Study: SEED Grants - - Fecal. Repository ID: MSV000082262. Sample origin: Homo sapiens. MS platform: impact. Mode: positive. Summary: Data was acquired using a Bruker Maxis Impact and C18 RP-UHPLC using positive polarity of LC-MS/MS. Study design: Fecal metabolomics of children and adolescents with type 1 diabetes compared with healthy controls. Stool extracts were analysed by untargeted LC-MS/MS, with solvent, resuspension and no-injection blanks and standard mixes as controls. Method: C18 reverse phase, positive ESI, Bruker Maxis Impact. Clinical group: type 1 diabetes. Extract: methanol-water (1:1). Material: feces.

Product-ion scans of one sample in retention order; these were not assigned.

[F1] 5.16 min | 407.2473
mz,intensity
86.060,4
99.084,5
123.047,6
123.084,7
126.101,4
191.074,5
201.048,5
219.093,8
227.067,4
237.106,11
239.107,4
243.054,4
259.129,4
263.086,6
264.170,5
305.143,4
351.194,6
365.168,5
367.183,6
369.197,7
387.214,9
387.272,6
389.317,5
391.299,4
405.232,54
405.270,28
405.329,4
407.249,100

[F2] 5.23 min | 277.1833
mz,intensity
67.058,8
79.058,8
93.073,7
95.089,13
105.037,7
109.101,6
119.089,7
121.104,7
131.088,6
133.103,7
135.117,8
145.104,9
149.018,6
158.933,8
193.044,7
197.016,6
198.936,6
201.042,6
207.037,9
216.946,7
229.076,6
234.956,30
235.956,9
243.061,10
245.071,6
252.966,13
275.282,28
277.183,100

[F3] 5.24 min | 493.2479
mz,intensity
105.034,6
121.103,9
125.099,14
133.105,7
147.123,6
171.105,6
189.122,11
227.130,8
233.083,14
245.071,8
245.142,12
249.114,41
250.114,8
259.082,6
261.117,10
267.125,6
271.092,6
289.104,9
305.146,13
335.191,6
351.180,6
369.198,6
385.146,6
389.228,10
476.352,6
490.301,20
491.305,63
493.250,100

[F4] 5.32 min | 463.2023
mz,intensity
125.100,1
135.118,1
189.119,2
197.098,1
233.085,4
245.077,1
245.143,1
249.114,2
254.141,1
261.116,5
263.093,1
280.196,2
291.155,1
317.176,2
343.197,1
345.224,1
347.118,13
348.119,3
349.204,1
353.209,1
391.109,1
399.172,1
446.337,1
460.257,2
460.289,2
460.331,2
461.298,8
463.203,100

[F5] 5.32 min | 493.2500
mz,intensity
93.072,4
97.105,3
189.120,5
193.126,4
227.131,6
233.085,11
245.143,5
247.090,4
249.117,6
249.151,3
261.117,8
263.082,6
267.166,3
283.182,3
309.185,3
333.214,3
337.207,3
355.222,3
379.206,4
385.146,6
403.157,5
419.279,4
490.244,4
490.297,8
490.352,9
491.199,4
491.302,34
493.251,100

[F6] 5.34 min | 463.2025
mz,intensity
125.098,1
153.096,1
165.094,1
180.106,1
227.130,1
233.083,6
243.091,3
251.127,1
255.163,1
261.114,4
263.096,1
271.121,1
280.197,2
290.153,1
295.153,1
347.118,20
348.122,4
351.192,1
389.229,1
443.264,1
446.333,1
460.248,2
460.278,2
460.342,1
461.198,1
461.262,7
461.296,7
463.202,100

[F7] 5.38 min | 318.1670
mz,intensity
83.089,7
91.057,6
95.088,13
105.037,18
106.040,10
107.090,6
109.104,7
120.086,9
136.079,5
138.096,10
149.062,28
150.067,9
158.988,14
177.002,22
180.107,100
181.111,7
186.927,6
198.088,7
206.054,21
215.027,9
217.024,6
224.066,28
227.064,6
233.069,6
242.076,39
255.105,7
258.065,6
316.195,7

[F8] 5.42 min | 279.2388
mz,intensity
79.059,5
81.072,15
91.058,9
93.069,12
95.050,5
95.088,28
105.046,6
107.088,18
109.103,18
121.105,8
123.123,4
131.089,9
133.105,7
135.119,10
147.118,8
149.136,7
159.123,6
179.004,5
197.017,8
201.050,6
215.031,5
219.062,6
219.095,6
237.074,5
261.224,4
263.252,8
277.184,100
279.242,5

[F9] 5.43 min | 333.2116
mz,intensity
81.073,12
91.056,12
93.073,18
95.087,18
105.036,34
107.089,11
109.101,19
126.974,24
131.044,17
135.122,14
144.985,24
149.062,88
162.996,22
165.047,14
167.064,29
183.039,14
201.048,38
207.059,22
219.059,92
225.071,27
237.070,100
238.075,13
247.090,13
313.181,11
317.217,18
319.282,20
331.196,34
333.210,50

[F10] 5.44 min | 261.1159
mz,intensity
77.041,5
84.962,5
93.073,6
98.988,5
105.037,11
105.072,7
109.104,5
131.091,9
133.104,7
155.041,5
161.017,5
174.003,5
175.034,5
197.018,12
215.034,8
261.116,100

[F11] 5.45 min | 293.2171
mz,intensity
81.073,14
93.072,13
95.050,9
95.088,17
105.072,13
107.052,19
107.090,18
109.104,10
119.089,10
121.104,8
123.086,8
125.099,7
133.105,11
149.101,26
151.003,10
151.114,14
154.127,22
159.124,8
163.117,8
179.007,12
197.019,16
215.028,21
224.206,100
225.211,17
234.224,17
273.211,10
275.204,7
276.241,8

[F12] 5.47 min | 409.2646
mz,intensity
95.088,1
107.090,1
121.105,1
133.102,1
135.087,1
203.076,1
241.081,1
245.078,1
245.115,1
249.150,1
249.232,1
269.140,4
283.155,1
335.195,4
349.182,1
351.185,2
353.207,8
367.189,3
368.189,1
371.217,5
385.206,2
389.226,1
406.247,1
406.308,1
407.207,1
407.249,6
407.338,2
409.265,100

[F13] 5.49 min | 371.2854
mz,intensity
95.087,2
105.037,2
109.104,5
119.087,2
121.106,2
125.100,2
149.065,5
151.116,3
173.139,2
215.062,4
229.086,2
229.147,5
233.072,2
243.097,2
247.093,6
277.223,3
317.187,2
327.190,2
335.196,9
336.207,3
343.189,2
351.188,2
353.209,15
353.271,2
354.210,3
369.207,2
369.271,6
371.284,100

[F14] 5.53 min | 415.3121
mz,intensity
109.103,1
136.925,1
154.936,1
157.107,1
172.947,1
190.958,1
227.066,2
229.082,1
231.061,1
233.075,1
245.075,2
263.086,2
285.107,1
317.184,1
327.126,1
335.199,10
336.200,2
345.133,1
353.208,18
354.212,3
367.189,2
371.219,11
372.225,3
389.231,2
398.314,1
413.237,2
413.297,8
415.312,100

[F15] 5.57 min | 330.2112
mz,intensity
67.054,3
79.057,3
81.071,6
93.074,9
95.089,10
97.068,3
105.036,9
107.089,5
121.105,3
123.082,5
125.099,3
133.103,4
135.084,3
137.101,3
149.063,17
159.122,5
188.163,3
190.957,3
215.065,3
225.079,3
229.081,3
247.095,4
247.213,4
265.222,4
301.176,3
328.197,3
328.268,4
330.212,100

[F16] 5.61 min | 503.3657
mz,intensity
95.090,1
123.121,1
233.082,1
261.117,6
262.122,3
263.090,1
263.168,1
267.166,1
291.200,1
369.203,1
373.237,1
388.257,2
399.161,4
417.172,2
435.186,2
500.317,1
501.297,4
501.347,12
503.366,100

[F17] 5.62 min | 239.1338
mz,intensity
95.051,11
105.037,100
106.041,12
163.081,33
177.046,3
179.005,4
179.031,4
215.028,5
215.104,4
233.113,3

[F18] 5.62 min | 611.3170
mz,intensity
125.100,2
171.103,1
189.119,1
197.084,3
211.099,5
213.117,3
227.133,4
267.161,1
337.112,4
365.145,2
367.177,1
369.163,1
369.198,1
371.217,1
385.178,1
401.225,2
423.208,19
424.214,4
425.215,1
437.225,12
438.230,3
441.206,2
455.232,1
563.361,2
608.402,3
609.325,3
609.389,3
611.317,100

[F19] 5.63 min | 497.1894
mz,intensity
89.061,1
95.090,1
125.102,1
133.089,1
135.121,1
157.088,1
177.116,1
179.183,1
233.084,23
234.088,3
245.076,1
261.116,15
262.121,2
283.184,2
305.110,2
345.212,1
371.222,1
381.104,24
382.107,6
383.106,1
463.371,1
494.299,1
495.306,1
495.387,1
497.190,100

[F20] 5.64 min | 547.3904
mz,intensity
89.062,1
109.105,1
125.097,1
233.084,2
261.118,3
267.163,1
303.125,1
307.162,1
335.197,1
335.232,1
337.112,11
337.169,1
338.117,3
371.213,1
379.213,1
531.295,1
544.309,1
544.347,2
544.399,1
545.368,14
547.393,100

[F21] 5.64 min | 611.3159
mz,intensity
149.103,2
197.089,3
211.102,6
213.116,3
227.131,6
261.115,4
267.100,3
267.165,3
301.101,3
335.213,3
337.114,9
338.119,4
351.195,4
365.146,4
383.179,3
385.185,3
423.207,20
424.212,6
437.224,10
438.224,3
455.206,3
563.352,4
608.353,7
608.396,12
609.337,15
609.377,12
609.475,3
611.317,100

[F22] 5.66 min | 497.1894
mz,intensity
83.087,1
105.037,1
109.106,1
129.055,3
133.091,1
155.110,1
157.089,1
189.022,1
229.080,1
233.085,24
234.089,3
235.094,1
261.116,10
262.121,1
277.075,7
278.077,1
283.178,1
305.107,1
369.208,1
375.151,2
381.103,23
382.108,7
383.110,1
435.204,1
494.277,1
495.264,1
495.308,2
497.190,100

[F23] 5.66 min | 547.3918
mz,intensity
89.062,1
95.089,1
107.090,1
134.097,1
189.116,1
191.113,1
193.128,1
233.087,2
234.087,1
261.116,3
303.130,1
307.156,1
307.199,1
335.230,1
337.113,12
337.213,1
337.245,1
338.117,3
339.116,1
371.248,1
429.268,1
527.316,1
530.404,1
544.349,1
544.400,1
545.244,1
545.369,18
547.392,100

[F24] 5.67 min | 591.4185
mz,intensity
125.101,1
171.107,2
189.116,2
227.132,4
233.087,1
245.145,2
261.118,2
275.173,1
279.199,1
293.218,1
337.113,3
338.116,1
351.189,2
351.225,2
353.215,1
355.216,1
369.205,2
369.236,1
371.222,2
379.128,2
387.250,2
388.254,1
415.245,1
529.307,1
557.346,1
588.367,1
589.405,13
591.420,100

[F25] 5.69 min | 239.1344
mz,intensity
77.040,4
81.074,3
95.052,8
105.011,3
105.037,100
106.041,4
109.101,2
133.106,2
147.049,10
155.038,3
158.099,4
163.034,3
163.080,19
166.081,3
169.025,2
179.004,4
197.019,4
201.046,3
207.058,4
215.029,7
224.136,4
231.096,2

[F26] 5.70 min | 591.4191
mz,intensity
97.105,1
125.101,3
171.107,2
189.118,2
227.133,7
233.084,2
245.145,3
246.150,1
261.117,2
277.183,1
285.252,2
293.220,1
337.113,2
351.190,1
351.222,1
353.211,1
369.204,2
369.239,2
371.224,1
379.124,1
379.221,1
387.249,2
397.233,1
415.240,1
557.339,2
588.392,1
589.405,16
591.421,100

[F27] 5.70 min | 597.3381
mz,intensity
125.101,4
171.105,2
189.120,2
211.099,7
227.135,5
261.119,3
267.128,2
285.127,1
337.111,4
351.194,2
351.222,3
353.200,2
369.205,3
371.216,2
383.180,1
387.249,3
407.244,2
409.228,22
410.236,6
415.247,2
437.224,9
438.228,3
593.884,2
594.346,3
594.425,5
595.273,2
595.357,35
597.338,100

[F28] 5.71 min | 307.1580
mz,intensity
93.074,5
97.106,9
107.089,6
111.047,8
119.089,5
125.100,10
135.120,6
148.078,7
149.102,10
171.038,20
181.059,6
189.048,17
199.072,10
201.049,7
207.059,9
209.054,11
217.079,18
227.066,58
231.060,6
235.092,19
245.075,100
246.081,10
247.089,5
263.089,57
267.093,6
291.200,5
301.107,7
305.168,5

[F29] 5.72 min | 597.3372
mz,intensity
125.097,2
171.106,2
183.105,2
189.118,2
211.101,8
227.134,6
261.118,2
285.122,2
337.113,3
351.189,1
351.220,2
353.208,1
359.225,1
369.204,3
371.216,4
372.225,2
387.247,5
409.179,2
409.228,22
410.235,6
437.224,9
438.227,4
439.243,1
594.343,3
594.393,3
594.427,5
595.357,35
597.338,100

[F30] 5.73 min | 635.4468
mz,intensity
125.100,2
153.097,1
189.118,2
216.131,1
227.134,4
229.153,1
231.102,1
245.144,1
293.217,1
319.194,1
321.173,1
337.114,3
337.244,1
338.110,1
369.201,1
369.235,1
371.222,1
387.243,1
388.249,1
399.255,1
400.241,1
415.240,1
421.242,1
575.263,1
632.358,2
632.435,2
633.433,17
635.448,100

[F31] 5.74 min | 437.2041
mz,intensity
97.104,1
133.103,1
139.089,1
145.104,1
159.087,1
215.031,1
233.075,1
243.065,1
245.079,1
259.086,1
261.074,1
263.091,1
273.112,1
303.129,3
335.199,1
351.197,1
353.209,2
369.206,1
371.221,2
375.267,1
405.274,1
417.285,1
434.264,1
434.341,1
435.154,1
435.283,16
435.364,1
437.204,100

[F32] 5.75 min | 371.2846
mz,intensity
95.089,3
98.978,3
105.037,3
133.108,3
149.064,6
161.139,3
163.043,2
163.118,5
172.949,3
207.051,3
233.097,2
245.106,3
245.144,3
247.095,4
251.083,3
268.271,26
291.286,2
301.173,4
353.206,6
354.208,3
355.966,2
369.271,42
371.286,100

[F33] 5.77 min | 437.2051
mz,intensity
89.062,1
97.102,1
105.040,1
107.089,1
119.089,1
125.101,1
227.065,1
227.133,1
233.081,1
243.063,1
245.077,1
251.086,1
263.190,1
303.127,2
304.126,1
335.199,1
351.195,2
353.210,1
357.231,1
367.185,1
369.204,3
370.209,1
371.222,2
389.236,1
427.281,1
434.270,1
435.283,12
437.205,100

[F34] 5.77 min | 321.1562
mz,intensity
81.071,7
83.089,7
97.105,14
123.121,7
125.100,24
133.106,6
135.083,6
153.095,6
155.039,10
159.038,6
171.041,9
178.091,5
179.005,7
179.078,6
189.049,32
197.018,15
199.072,7
209.057,17
215.028,21
227.066,69
228.069,9
245.076,100
246.079,17
261.118,11
263.088,80
264.094,13
301.103,8
319.200,14

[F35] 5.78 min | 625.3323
mz,intensity
211.100,4
227.135,2
331.964,1
351.967,1
393.980,3
413.989,2
415.984,2
437.225,11
438.225,3
455.998,3
476.005,3
478.000,5
540.019,11
541.023,2
558.028,4
622.043,100
623.047,24
625.334,39

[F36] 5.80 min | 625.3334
mz,intensity
211.101,5
227.134,3
289.951,1
331.963,2
351.970,1
371.221,1
381.140,1
393.980,2
413.985,2
415.242,1
415.985,2
437.225,16
438.228,4
455.999,2
476.004,3
478.000,5
540.020,12
541.023,2
558.031,4
622.044,100
623.047,25
625.334,56

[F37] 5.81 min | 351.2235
mz,intensity
121.105,8
147.123,8
189.050,8
213.090,6
217.082,10
227.065,13
229.083,9
231.097,13
233.076,9
245.078,17
247.092,34
257.114,13
259.127,11
260.129,6
261.110,17
263.086,6
264.106,6
269.114,7
273.108,8
283.089,8
301.104,6
329.176,7
333.177,11
333.209,9
335.198,9
349.207,25
349.245,23
351.225,100

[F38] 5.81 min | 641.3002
mz,intensity
125.100,3
189.118,5
227.066,4
227.135,58
228.138,7
245.077,12
263.089,19
301.105,9
319.116,4
331.195,3
335.226,6
337.111,7
337.246,5
369.204,4
371.223,3
397.163,6
415.176,11
437.205,4
453.190,85
454.195,22
455.198,5
471.202,38
472.205,11
638.398,5
638.435,4
639.349,5
639.383,5
641.299,100

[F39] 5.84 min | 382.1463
mz,intensity
95.090,16
119.089,10
195.106,9
197.020,11
213.043,59
215.030,25
223.154,10
229.080,12
243.106,17
245.110,16
247.094,12
249.097,10
259.173,15
261.106,20
275.208,10
313.103,9
323.089,14
335.162,12
353.214,17
369.199,11
371.225,10
379.252,18
379.300,25
379.339,37
380.259,14
380.301,13
380.351,17
382.145,100

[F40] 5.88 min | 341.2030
mz,intensity
93.073,6
95.089,5
105.036,32
105.073,8
125.101,4
145.107,5
147.120,4
151.113,5
163.081,30
213.047,4
217.086,6
233.076,5
245.079,6
247.095,6
259.178,5
260.182,4
265.141,4
269.146,12
285.142,13
291.291,4
299.160,8
317.172,18
321.300,9
323.196,5
339.121,4
339.261,5
339.311,5
341.203,100

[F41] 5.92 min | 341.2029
mz,intensity
95.090,12
99.048,5
105.038,34
109.105,12
119.089,6
125.101,6
133.105,5
145.110,5
159.002,7
163.079,38
186.228,6
213.120,5
269.141,11
285.140,12
299.162,8
301.176,5
317.175,21
318.175,8
339.216,6
339.260,12
341.204,100

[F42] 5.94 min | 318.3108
mz,intensity
69.070,3
79.057,3
83.089,4
95.088,9
97.103,3
105.037,43
106.041,19
107.090,4
109.105,7
121.101,3
133.106,3
135.122,3
149.065,100
150.068,100
151.069,7
161.139,2
179.011,4
197.023,2
215.031,6
217.082,3
247.091,3
252.276,3
264.273,4
270.289,5
282.288,16
300.296,5
301.307,3
318.310,5

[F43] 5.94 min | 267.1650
mz,intensity
56.969,4
98.990,6
105.037,18
117.005,4
138.134,4
149.067,4
150.989,4
160.995,20
166.127,5
179.008,45
180.013,5
197.019,83
198.024,9
209.162,4
215.030,100
216.034,8
233.042,5
245.074,6
245.112,4
249.156,8
265.278,4
267.165,43

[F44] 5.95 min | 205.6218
mz,intensity
56.967,4
77.041,17
78.045,2
84.962,6
95.053,15
105.038,86
106.042,10
117.005,9
147.987,2
150.989,3
160.995,27
161.998,3
163.005,6
165.998,5
179.008,58
180.010,6
181.026,3
184.010,6
196.969,3
197.018,100
198.023,13

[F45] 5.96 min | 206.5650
mz,intensity
56.968,3
77.042,20
95.053,16
105.038,75
105.073,2
106.040,4
117.006,6
160.997,26
162.001,2
179.009,55
180.013,3
184.011,3
197.020,100
198.022,8
199.053,2
202.020,2

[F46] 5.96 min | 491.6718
mz,intensity
105.037,42
106.041,4
149.065,65
150.069,7
160.998,3
179.008,5
197.020,8
215.031,10
249.052,2
267.064,8
268.067,1
273.088,3
285.075,8
286.078,1
334.108,100
335.111,14
336.106,2
345.076,4
371.093,15
372.097,3
389.104,9
390.108,2
475.122,36
476.126,10
477.128,2

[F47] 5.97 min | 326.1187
mz,intensity
77.043,4
95.052,4
105.037,83
106.041,5
149.065,100
150.069,9
163.029,3
173.026,1
181.041,4
182.046,1
189.046,1
199.053,15
200.054,3
201.049,2
207.059,4
225.069,11
226.071,2
227.068,1
251.084,1
269.098,2
285.068,1
303.083,5
304.084,2
311.088,2

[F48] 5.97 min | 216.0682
mz,intensity
56.969,2
77.021,2
77.042,10
95.053,16
96.056,1
105.038,97
106.043,3
117.006,7
147.990,2
160.997,22
162.002,2
165.997,1
179.008,65
180.011,2
184.011,3
197.019,100
198.025,2

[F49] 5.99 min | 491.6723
mz,intensity
105.038,46
106.041,4
149.065,68
150.069,7
160.997,3
179.009,6
197.020,8
215.031,10
249.052,2
267.064,9
268.067,1
273.087,3
285.075,9
286.078,1
334.108,100
335.111,14
336.106,2
345.076,4
371.093,16
372.097,3
389.104,9
390.107,2
475.122,38
476.126,11
477.127,2

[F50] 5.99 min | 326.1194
mz,intensity
77.041,3
95.053,4
105.037,82
106.041,5
149.066,100
150.069,8
163.028,2
173.026,1
181.042,6
189.047,2
199.052,19
200.054,4
201.050,1
207.057,5
225.070,10
226.071,2
227.070,2
251.087,1
269.095,1
303.083,6
304.082,1
311.090,1

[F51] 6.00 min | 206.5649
mz,intensity
56.972,3
77.043,15
95.051,10
105.038,100
106.041,4
117.005,11
160.996,19
165.999,4
179.008,55
180.012,3
197.020,100
198.021,4
